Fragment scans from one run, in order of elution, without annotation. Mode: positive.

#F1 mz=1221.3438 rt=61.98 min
372.0387	27
455.1724	23
505.0918	46
550.1282	33
607.7104	38
630.8865	36
655.1205	17
665.2904	23
700.8569	39
787.7894	44
810.9370	44
813.8494	24
823.0953	18
832.1886	30
836.9399	24
843.6875	24
873.0156	22
881.3732	9
884.7723	36
955.8898	34
960.5392	31
1008.1876	17
1022.7000	36
1101.0676	22
1134.5306	18
1162.5144	82
1180.0875	35
1187.2064	45
1190.1072	34
1205.0237	100

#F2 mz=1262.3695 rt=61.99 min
489.2008	3
495.5413	29
559.3732	3
575.4532	3
579.7164	4
642.0358	3
700.2437	2
701.3174	2
702.5299	3
769.5620	100
770.6495	4
793.7111	3
810.7136	5
836.6621	4
938.1525	2
944.3097	3
956.0814	2
956.9153	4
963.6066	3
970.0970	2
1021.8160	4
1035.8105	2
1037.4117	3
1069.7379	3
1122.2992	2
1150.2417	3
1200.3092	4
1203.2513	10
1217.2412	2
1228.3757	5
1228.9940	2
1245.0179	8
1246.0076	7

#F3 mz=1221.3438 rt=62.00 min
354.3085	14
429.2010	33
572.6617	84
605.8093	16
749.6322	14
761.6379	30
770.1729	18
786.2050	33
796.8733	37
813.3926	100
814.4180	40
818.5835	18
832.8063	52
833.7291	41
836.6974	22
858.1812	35
859.1346	17
895.5137	18
905.3900	38
919.2039	60
930.0748	17
936.7911	28
945.0959	20
953.5079	41
956.9430	19
979.0732	27
1088.7991	22
1109.0752	16
1161.4003	45
1169.7438	44
1178.0808	21
1185.4908	27
1186.1674	26
1190.5040	19
1192.8308	78
1203.2350	72

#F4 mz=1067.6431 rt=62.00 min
787.3307	15
843.3951	89
899.4574	100
955.5200	97
1011.5834	15

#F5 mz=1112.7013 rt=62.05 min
94.9178	5
188.0697	4
223.9207	4
442.2367	4
454.5390	5
494.1890	5
536.7664	5
601.7202	5
627.0853	5
787.3299	17
818.5656	4
843.3931	66
899.4559	90
955.5178	100
1011.5751	24

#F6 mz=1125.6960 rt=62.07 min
431.2254	5
501.4915	10
542.4120	5
616.9607	10
651.6161	7
742.8711	5
789.0829	5
793.7416	5
796.8940	6
800.2944	6
809.7498	12
835.7866	8
836.8019	10
837.7184	8
841.7078	6
897.0944	6
917.0747	8
923.9742	8
935.7671	10
954.8333	6
995.8241	7
1011.2631	5
1018.0172	10
1048.7720	6
1058.4077	10
1063.1804	7
1064.1190	8
1065.1311	5
1067.7452	100
1068.4265	7
1080.2000	17
1081.9867	5
1089.4542	9
1090.4742	7
1106.9731	10
1108.0139	27

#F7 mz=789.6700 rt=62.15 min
183.9986	100
184.9917	23
186.0796	5
604.5906	3
733.3524	3
771.6945	13

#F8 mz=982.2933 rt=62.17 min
265.1269	5
267.0358	10
281.0449	21
282.0756	7
324.9571	11
341.0082	34
355.0735	60
371.0520	48
372.0520	4
415.0523	7
429.1364	47
430.2843	12
431.0798	6
445.1736	51
489.2947	6
490.1267	5
503.0919	17
504.0258	10
505.1483	17
519.2163	16
576.2837	5
593.2157	9
719.6389	7
776.6718	6
777.6638	14
785.3109	4
835.6952	88
836.7827	100
878.8083	6
922.5977	5
923.9862	7
945.7970	4
950.6625	9
952.7395	5
964.0150	33
964.9050	35

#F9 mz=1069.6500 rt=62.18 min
731.2723	3
732.2707	10
733.2751	10
787.3314	7
788.3344	37
789.3377	47
843.3969	9
844.3980	63
845.4010	100
900.4597	18
901.4634	41
956.5292	4
957.5259	17

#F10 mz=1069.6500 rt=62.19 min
956.6401	5
957.6350	17
1012.9341	25
1013.6630	100
1014.5077	5

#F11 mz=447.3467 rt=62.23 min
85.1194	15
99.1086	14
141.1080	74
148.9785	4
289.1073	100
307.2133	31
431.2162	5

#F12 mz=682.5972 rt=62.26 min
283.2171	7
297.3225	8
311.3486	23
341.2993	9
381.3376	6
382.4270	8
383.3288	9
409.4378	23
410.3851	39
411.3290	23
426.4806	6
487.3796	6
519.5440	5
535.6880	5
536.7373	6
537.6292	7
543.6236	5
547.7452	7
548.6222	14
549.6046	55
557.6671	5
562.7368	5
577.6603	5
584.5792	5
601.6349	16
618.8235	6
619.6110	28
622.7184	9
625.5209	6
626.5826	12
637.4376	34
646.5314	7
647.4957	8
663.6719	10
664.7863	100
665.7373	42

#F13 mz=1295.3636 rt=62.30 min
267.8136	2
281.1467	4
295.1525	5
299.0895	5
342.2457	3
342.9953	3
355.0977	31
356.0486	6
378.3265	4
401.1640	8
429.1313	24
430.0999	18
431.0490	9
445.1947	7
446.1606	7
503.4046	4
669.2771	2
858.6780	5
1238.1382	3
1244.8381	8
1261.2881	100
1261.9352	9

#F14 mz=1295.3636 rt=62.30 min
266.9534	2
281.0587	5
281.9470	3
341.1443	9
355.1295	33
356.0685	14
356.8573	4
371.1309	14
416.2632	2
429.0418	18
430.1269	16
503.3000	17
504.1946	4
578.2268	5
726.3503	6
963.3436	4
1243.3604	12
1244.0049	12
1258.6677	4
1259.3152	16
1260.3474	100
1277.6870	5
1295.3566	9

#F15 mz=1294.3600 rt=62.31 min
281.1379	19
325.7621	5
355.0834	38
429.2211	47
445.1707	11
503.1468	29
578.0486	2
593.1703	4
799.2826	10
963.4333	9
986.8832	11
1108.2316	4
1111.9811	8
1258.4705	35
1259.3002	100
1260.3414	5

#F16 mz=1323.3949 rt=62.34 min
264.9285	3
281.0956	15
283.0181	14
326.0463	5
327.0860	13
329.0897	6
341.1317	18
343.0243	7
355.1105	30
356.0489	20
357.1366	13
370.9993	16
372.1052	5
399.3871	5
429.2460	36
430.1794	12
431.1332	7
445.2812	8
447.2305	2
503.1924	25
503.9041	5
577.2802	3
579.2797	11
799.2762	12
948.5370	4
1244.5778	6
1250.0354	4
1261.2069	100

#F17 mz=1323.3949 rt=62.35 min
266.9450	20
281.0684	28
282.0611	22
326.0228	4
326.9348	5
341.1932	19
355.0692	66
356.0080	20
369.1539	8
371.1437	13
384.9362	6
429.1695	62
430.0432	39
445.2306	4
446.0918	5
463.0815	7
489.2736	6
503.1283	14
504.1450	42
519.0421	9
577.2565	8
578.2366	8
816.3240	12
1258.2861	10
1260.2285	100

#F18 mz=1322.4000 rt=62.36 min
267.0006	6
281.0503	4
282.8686	9
295.0574	8
314.9272	3
325.0424	21
341.0099	35
355.0893	100
355.8574	4
369.1675	3
371.2438	13
414.9689	8
429.1967	80
445.2500	23
503.2032	26
504.2112	8
519.1595	14
576.9498	3
651.1427	6
671.4333	3
725.1657	10
888.9890	4
947.3071	8
1257.2097	14
1259.4257	99
1267.9229	4

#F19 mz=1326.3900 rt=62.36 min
267.0025	6
283.2087	6
325.2438	20
326.1909	7
328.0391	9
329.0128	8
330.3255	9
340.9303	9
343.0703	22
355.0977	31
356.0803	23
357.0915	28
359.0986	6
371.1620	14
429.0918	14
430.3165	29
431.2985	21
432.0259	8
433.0178	7
445.2059	9
446.2177	9
447.2162	21
503.2499	18
504.1311	18
505.2698	34
506.2654	11
576.9811	7
800.9940	7
875.4366	15
892.0167	5
1021.9801	7
1041.1982	4
1057.6676	6
1247.4885	9
1262.4907	12
1263.4146	100

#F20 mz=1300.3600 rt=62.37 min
106.0324	26
131.9200	23
197.0903	25
249.1925	25
465.8968	26
471.5298	26
492.8449	29
554.5755	23
576.6662	30
583.1900	27
1133.4756	27
1210.4614	24
1243.9460	39
1265.1135	25
1269.1802	32
1297.9357	100

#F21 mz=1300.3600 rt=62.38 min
431.1391	1
1265.2368	5
1300.3792	100

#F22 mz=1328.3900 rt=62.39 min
267.1097	16
280.9890	31
282.1067	41
282.9586	6
324.9437	15
326.9898	5
340.9798	18
342.0355	8
343.8835	6
354.9430	56
356.2931	5
357.1430	12
358.2742	49
359.0097	12
363.0988	28
403.7223	7
416.0645	22
429.0429	32
430.2097	77
431.1246	71
432.9879	50
447.0607	27
504.1239	11
505.1376	44
507.0500	38
521.2484	6
577.1404	19
580.5947	7
640.1621	10
800.6350	24
818.5663	19
1180.3777	10
1253.9323	7
1264.6455	95
1265.4917	100
1284.2836	5

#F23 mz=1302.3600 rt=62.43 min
1267.2791	100

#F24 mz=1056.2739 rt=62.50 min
249.0485	4
250.8667	12
251.9575	4
265.0491	3
267.0154	23
268.0216	14
281.0527	40
282.1133	10
286.0272	3
296.9261	4
324.9885	13
326.8695	4
341.0278	43
342.1009	20
355.0784	91
356.1599	42
357.1066	4
359.0764	3
371.1299	100
372.1814	34
373.0390	6
373.9724	3
429.1196	26
430.0786	50
444.5315	7
445.1719	46
446.1760	61
503.0905	9
504.1967	7
519.1871	14
520.3483	12
521.1739	3
594.1705	3
741.4275	3
856.9622	3
1039.1825	5

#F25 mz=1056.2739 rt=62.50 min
222.9430	5
249.0100	2
250.9659	9
265.0453	4
266.9545	35
268.9742	3
281.0236	34
285.0057	3
297.0404	4
324.9845	10
326.9639	3
340.9619	43
355.0403	96
359.0842	3
371.0463	100
415.0739	4
429.0807	48
445.1334	78
503.0805	12
519.1895	19
593.1251	2
1038.2297	2

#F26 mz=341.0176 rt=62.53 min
73.0974	2
93.1230	3
111.1027	15
112.0996	3
121.0978	3
123.0740	18
125.1513	7
127.1590	3
135.0925	6
137.1014	16
139.1241	4
151.1467	3
169.1567	3
193.1665	5
209.2538	4
223.2253	2
241.1180	3
249.3143	13
253.2265	2
263.3326	4
266.2802	4
267.2231	43
267.8932	3
281.3016	18
285.2273	85
295.2907	5
296.2188	4
298.2665	4
299.2527	8
305.2667	8
313.3169	3
322.2276	19
323.1761	22
324.1428	2
324.9932	100
326.0871	13

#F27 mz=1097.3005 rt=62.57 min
415.0397	3
429.2080	16
543.5095	6
552.5129	12
623.2054	12
628.4697	5
644.5311	7
681.8344	7
689.4420	5
690.5494	4
703.7040	3
711.3914	17
741.7900	17
756.6703	9
766.0497	9
771.8585	27
772.6027	4
783.8710	6
791.8431	7
822.5868	16
835.7640	27
837.0280	5
837.6940	15
859.3833	5
875.6206	13
877.2921	2
935.7059	13
963.0360	9
1022.1266	7
1038.0908	21
1040.1885	20
1041.0013	10
1053.1255	20
1054.4932	7
1080.3839	100
1081.1765	17

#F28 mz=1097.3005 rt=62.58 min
355.0797	28
563.5016	24
579.5691	33
580.4427	26
600.0986	26
654.0406	42
679.6354	21
691.3950	26
719.6855	36
725.9297	25
727.6470	34
740.8351	21
772.5106	37
783.6764	21
798.7023	27
806.6718	39
809.7928	56
813.3619	28
822.6129	29
835.8042	55
858.3671	26
884.4501	22
909.5577	29
912.0322	33
940.8087	27
984.8591	22
996.0610	66
1036.7587	20
1037.6633	86
1043.8861	26
1051.0941	34
1060.8817	50
1063.1051	27
1079.2120	81
1080.0066	100
1080.8772	29

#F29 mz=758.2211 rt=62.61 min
147.0657	5
149.0450	68
167.0555	16
184.0733	17
207.0322	3
209.0115	2
221.0845	43
223.0638	4
225.0432	32
239.0951	21
266.9992	2
281.0515	77
285.0100	16
295.1034	3
299.0622	100
324.9867	3
326.9656	6
341.0183	46
344.9768	20
355.0703	44
359.0291	76
400.9857	5
415.0372	53
429.0892	16
460.9523	2
475.0037	6
503.1074	4

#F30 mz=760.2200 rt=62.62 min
149.0451	53
150.0439	6
151.0419	7
167.0556	11
184.0735	100
221.0847	30
222.0852	8
223.0807	8
225.0435	20
226.0432	6
227.0395	7
239.0952	14
281.0518	48
282.0522	18
283.0491	21
285.0097	5
299.0624	62
300.0630	23
301.0594	29
341.0185	20
342.0186	10
343.0164	17
344.9763	7
355.0706	24
356.0713	13
357.0684	20
359.0292	32
360.0300	17
361.0266	28
415.0369	26
416.0381	16
417.0359	32
429.0902	11
430.0896	8
431.0874	16
505.1067	7

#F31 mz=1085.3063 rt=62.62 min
280.9702	28
337.1893	12
341.1841	17
355.0436	90
356.2093	32
357.1606	13
371.0886	27
372.0110	16
373.1271	14
429.0601	17
430.1100	21
431.1178	12
441.4395	16
445.1075	25
446.6671	20
475.4282	11
503.3919	36
519.4012	18
521.1924	31
552.5204	13
578.5298	20
662.4259	13
703.7312	19
751.6343	13
757.4362	11
816.7706	11
829.6226	22
853.7142	29
854.6921	16
1013.2040	22
1015.7876	13
1022.9681	17
1041.1504	13
1051.3374	16
1068.0068	30
1069.0355	100

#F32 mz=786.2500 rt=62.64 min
184.0027	100
184.9925	4
280.9733	3
429.0913	6
503.1764	9
577.0689	2
601.6432	3
602.6124	6
603.6309	2
644.6960	12
645.6608	10
667.0997	5
725.7112	6
726.5850	50
727.5154	13
767.7323	9
768.8593	10

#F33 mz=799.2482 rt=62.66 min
183.9874	100
184.9350	6
658.7626	11
659.6388	82
660.4314	3
676.7130	5
722.4559	2
740.5829	8
741.6317	10
757.5507	3
781.7695	18
782.6946	14

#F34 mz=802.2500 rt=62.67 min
184.0409	100
184.9754	9
186.1230	2
355.1279	6
371.1661	7
414.3469	3
442.3355	2
463.2479	2
509.2322	3
639.6900	4
659.9890	6
660.6954	54
661.6354	22
677.6989	2
678.7288	7
679.7151	6
741.5697	2
742.6096	5
758.6997	7
759.6172	65
783.7800	13
784.7814	8

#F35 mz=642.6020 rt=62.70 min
262.2113	44
264.2578	3
283.2329	4
284.2539	3
313.3019	9
315.2986	8
329.3091	4
339.3246	10
340.2999	23
341.3181	34
342.3411	22
343.3644	16
355.3314	9
367.3981	6
368.3913	13
369.2946	18
383.4280	9
397.3464	8
403.4146	3
453.4032	3
481.5390	4
523.5901	4
537.5283	14
561.4177	3
565.6244	5
579.5454	73
586.3958	4
597.6033	4
605.7351	4
606.7225	5
607.5737	78
612.6169	9
623.6009	20
624.6339	100
625.5912	94
642.5927	66

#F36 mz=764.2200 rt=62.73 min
149.0449	6
151.0415	4
184.0732	100
185.0768	14
221.0844	3
223.0807	3
227.0399	2
281.0509	3
282.0511	3
283.0484	7
284.0499	3
285.0468	4
299.0616	3
300.0622	4
301.0587	9
302.0596	4
303.0557	4
343.0139	2
344.0161	2
357.0666	3
358.0681	2
359.0646	2
361.0262	4
362.0258	4
363.0240	5
417.0349	3
418.0335	3
419.0319	5
420.0320	2

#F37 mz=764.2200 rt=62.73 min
184.0047	100
184.9680	20
223.0489	4
281.0317	26
282.0155	25
282.9858	69
283.9992	38
285.0100	34
286.0318	6
287.0859	5
300.9075	3
342.0656	5
342.9716	10
343.9685	8
344.9876	12
357.0312	9
358.0733	7
359.1277	9
360.0529	5
417.1378	3
418.1069	3
419.0791	5
430.0375	4
431.0796	21
432.0525	21
433.0618	41
434.1634	15
435.0826	14
505.1389	26
506.1173	32
507.1003	72
508.0815	38
509.1910	43
623.6077	8
664.5775	4
747.0421	10

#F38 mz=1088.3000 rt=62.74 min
267.1191	34
327.0047	21
342.1216	55
344.0583	54
356.1152	81
357.0386	69
357.9601	51
371.2404	84
373.0502	62
403.0261	26
445.3282	35
447.8692	31
487.4704	22
504.3735	29
505.2039	20
565.1514	31
662.3617	18
759.7864	25
781.6769	28
806.9398	30
809.8666	48
831.3871	20
877.5115	22
935.7250	21
948.0286	21
978.8121	19
1006.8397	26
1014.1631	27
1028.7003	48
1042.7371	18
1052.2474	25
1056.4041	30
1058.0461	32
1058.9977	20
1070.0923	71
1071.0964	100

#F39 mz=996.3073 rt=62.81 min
223.0989	6
249.0701	4
251.0322	8
267.0267	22
281.1906	8
285.0719	6
325.0162	16
341.0190	71
355.1279	80
371.1290	100
372.2798	6
389.2700	10
390.2253	5
429.1460	32
445.1641	99
503.2237	14
519.2626	17
578.6193	5
602.5065	6
631.5919	4
686.9213	4
755.7188	5
771.6796	4
810.7321	5
813.7659	17
860.0894	13
866.7683	4
899.8772	6
914.8832	6
936.3140	6
936.9364	6
938.9227	6
959.8416	6
967.4059	5
977.9918	28
979.0082	25

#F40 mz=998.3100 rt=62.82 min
250.9714	6
269.0506	8
281.1399	16
282.0461	7
325.9630	6
341.0362	25
341.8491	8
343.1594	10
355.1694	37
356.0836	18
357.1849	7
371.1857	43
372.1663	27
373.1353	19
389.3963	25
415.3463	19
429.1339	39
430.1432	13
431.1453	9
445.1479	48
446.2060	21
447.1638	26
505.1727	14
519.3352	6
671.8001	6
794.7250	6
810.7371	8
814.8206	14
835.9213	62
836.8046	100
883.0015	6
889.4952	6
937.8998	9
939.4984	11
979.9913	25
980.9385	28

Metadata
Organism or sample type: Mus musculus
Acquired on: LTQ Orbitrap Velos
Run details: time: 4 days; material: lung; method: lipidomics LC-MS/MS positive mode, LTQ Orbitrap Velos
Project: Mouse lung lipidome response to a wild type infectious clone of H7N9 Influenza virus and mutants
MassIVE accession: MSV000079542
